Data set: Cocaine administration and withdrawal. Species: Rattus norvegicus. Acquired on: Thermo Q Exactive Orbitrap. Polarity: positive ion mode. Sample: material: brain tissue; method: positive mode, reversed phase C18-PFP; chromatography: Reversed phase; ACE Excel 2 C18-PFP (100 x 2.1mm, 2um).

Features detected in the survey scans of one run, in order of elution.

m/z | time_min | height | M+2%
311.3 | 5.06 | 3.1e5 | -
334.0 | 5.06 | 2.2e5 | -
288.4 | 5.07 | 2.7e5 | -
262.0 | 5.09 | 5.6e5 | -
540.2 | 5.09 | 3.3e5 | 9
245.1 | 5.09 | 2.7e5 | -
341.9 | 5.10 | 2.3e5 | -
246.1 | 5.11 | 6.4e5 | -
277.8 | 5.11 | 5.1e5 | -
229.2 | 5.11 | 2.7e5 | -
283.3 | 5.11 | 2.1e5 | -
354.2 | 5.14 | 4.0e5 | 7
260.0 | 5.14 | 3.7e5 | -
359.4 | 5.14 | 2.2e5 | -
324.4 | 5.14 | 2.8e6 | 4
323.5 | 5.14 | 4.8e5 | -
346.3 | 5.14 | 2.2e5 | -
647.1 | 5.14 | 1.9e5 | -
332.1 | 5.16 | 1.0e6 | -
337.3 | 5.16 | 4.2e5 | -
331.4 | 5.16 | 1.5e5 | -
235.2 | 5.17 | 2.0e5 | -
612.2 | 5.18 | 1.8e5 | 18
426.2 | 5.19 | 2.5e5 | -
341.9 | 5.19 | 1.8e5 | -
284.0 | 5.22 | 1.6e5 | -
313.0 | 5.24 | 2.7e5 | -
378.2 | 5.24 | 1.6e7 | 4
361.0 | 5.24 | 3.9e6 | 4
383.3 | 5.24 | 1.2e6 | 4
329.9 | 5.24 | 5.0e5 | -
279.1 | 5.24 | 3.7e5 | -
334.1 | 5.25 | 5.8e5 | 8
339.3 | 5.25 | 2.0e5 | -
272.0 | 5.25 | 1.7e5 | -
290.0 | 5.31 | 2.4e5 | 12
206.2 | 5.32 | 1.8e5 | -
87.1 | 5.33 | 5.1e5 | -
102.2 | 5.33 | 3.8e5 | -
252.2 | 5.33 | 1.5e5 | -
101.2 | 5.33 | 1.4e5 | -
304.1 | 5.34 | 1.9e5 | -
450.2 | 5.37 | 1.4e7 | 5
433.1 | 5.37 | 4.4e6 | 5
455.4 | 5.37 | 2.4e6 | 5
432.5 | 5.37 | 4.8e5 | -
492.1 | 5.37 | 1.6e5 | -
96.8 | 5.40 | 3.3e5 | -
494.3 | 5.40 | 1.4e5 | -
318.2 | 5.42 | 1.5e5 | -
502.3 | 5.44 | 1.6e5 | -
394.2 | 5.45 | 4.3e5 | -
399.3 | 5.45 | 1.6e5 | -
478.3 | 5.45 | 1.5e5 | -
520.4 | 5.45 | 1.4e5 | -
522.3 | 5.47 | 2.0e7 | 6
505.2 | 5.47 | 2.8e6 | 7
527.5 | 5.47 | 2.3e6 | 6
564.1 | 5.47 | 2.0e5 | -
370.1 | 5.48 | 4.4e5 | -
346.2 | 5.51 | 3.0e5 | -
401.4 | 5.54 | 2.2e5 | -
396.1 | 5.54 | 6.7e5 | -
594.3 | 5.56 | 1.4e7 | 6
599.5 | 5.56 | 1.9e6 | 7
577.2 | 5.56 | 1.6e6 | 5
480.3 | 5.56 | 4.2e5 | 7
320.2 | 5.56 | 2.9e5 | -
502.4 | 5.56 | 1.5e5 | -
636.2 | 5.56 | 1.5e5 | -
372.2 | 5.56 | 5.0e5 | -
377.4 | 5.56 | 1.5e5 | -
96.8 | 5.56 | 1.5e5 | -
456.3 | 5.61 | 1.5e5 | -
160.9 | 5.63 | 1.8e5 | -
666.4 | 5.64 | 4.9e6 | 9
671.6 | 5.64 | 1.3e6 | 8
649.2 | 5.64 | 5.6e5 | 10
348.2 | 5.66 | 4.8e5 | -
353.3 | 5.66 | 1.7e5 | 16
322.2 | 5.66 | 1.5e5 | -
608.4 | 5.68 | 1.6e5 | -
374.1 | 5.69 | 1.4e6 | 5
379.4 | 5.69 | 3.2e5 | -
357.3 | 5.69 | 1.5e5 | -
348.2 | 5.70 | 1.8e5 | -
738.4 | 5.74 | 2.3e6 | 11
378.3 | 5.74 | 5.3e5 | -
743.7 | 5.74 | 2.1e5 | 16
300.2 | 5.77 | 1.6e5 | 12
414.5 | 5.83 | 4.0e5 | -
810.5 | 5.84 | 3.8e5 | 16
414.3 | 5.84 | 3.4e5 | -
837.6 | 5.86 | 7.8e5 | 14
391.1 | 5.86 | 4.0e5 | 19
413.4 | 5.86 | 1.7e5 | -
376.1 | 5.88 | 1.1e6 | -
738.8 | 5.88 | 4.7e5 | 15
388.0 | 5.88 | 3.0e5 | -
381.4 | 5.88 | 2.2e5 | 10
450.4 | 5.93 | 1.5e5 | -
417.4 | 5.95 | 4.3e5 | -
805.2 | 5.96 | 1.9e7 | -
811.0 | 5.96 | 7.5e6 | 13
806.9 | 5.96 | 4.8e6 | -
810.2 | 5.96 | 1.6e6 | -
411.5 | 5.96 | 7.4e5 | -
153.2 | 5.96 | 2.6e5 | -
264.9 | 5.96 | 2.6e5 | -
185.1 | 5.96 | 2.1e5 | -
801.7 | 5.96 | 1.7e5 | -
395.1 | 5.96 | 9.6e6 | 3
623.4 | 5.96 | 1.9e6 | -
815.5 | 5.96 | 1.1e6 | 17
625.5 | 5.96 | 8.4e5 | -
808.9 | 5.96 | 3.4e5 | -
819.3 | 5.96 | 3.1e5 | -
454.0 | 5.96 | 3.0e5 | -
802.7 | 5.96 | 2.3e5 | -
818.7 | 5.96 | 2.2e5 | -
619.5 | 5.96 | 2.1e5 | -
410.5 | 5.96 | 2.1e5 | -
826.6 | 5.96 | 1.6e5 | -
503.2 | 5.97 | 2.3e5 | -
426.3 | 5.97 | 2.3e5 | -
896.8 | 5.97 | 1.9e5 | -
505.3 | 5.97 | 1.8e5 | -
636.7 | 5.97 | 1.7e5 | -
688.3 | 5.97 | 1.4e5 | -
172.9 | 6.00 | 9.3e5 | -
174.9 | 6.00 | 5.6e5 | -
206.7 | 6.00 | 4.8e5 | -
328.7 | 6.00 | 4.1e5 | -
330.7 | 6.00 | 3.6e5 | -
326.7 | 6.00 | 3.4e5 | -
177.0 | 6.00 | 3.3e5 | 7
208.8 | 6.00 | 2.6e5 | -
204.1 | 6.00 | 1.6e5 | -
332.7 | 6.00 | 1.5e5 | -
204.7 | 6.00 | 5.5e5 | -
608.3 | 6.11 | 2.2e5 | -
338.3 | 6.14 | 1.4e5 | -
141.2 | 6.15 | 1.4e5 | -
87.2 | 6.16 | 4.2e5 | -
96.9 | 6.16 | 1.9e5 | -
282.7 | 6.19 | 1.6e5 | -
642.1 | 6.20 | 1.5e5 | -
186.9 | 6.22 | 1.6e5 | -
153.0 | 6.25 | 1.9e5 | -
139.1 | 6.25 | 2.7e5 | -
204.7 | 6.25 | 2.4e5 | -
206.7 | 6.25 | 1.4e5 | -
181.0 | 6.26 | 4.2e5 | -
125.1 | 6.27 | 2.4e5 | -
145.2 | 6.28 | 4.3e5 | -
195.2 | 6.28 | 2.3e5 | -
182.0 | 6.29 | 2.5e5 | -
180.3 | 6.29 | 2.0e5 | -
195.8 | 6.30 | 1.0e6 | -
96.8 | 6.32 | 6.8e5 | -
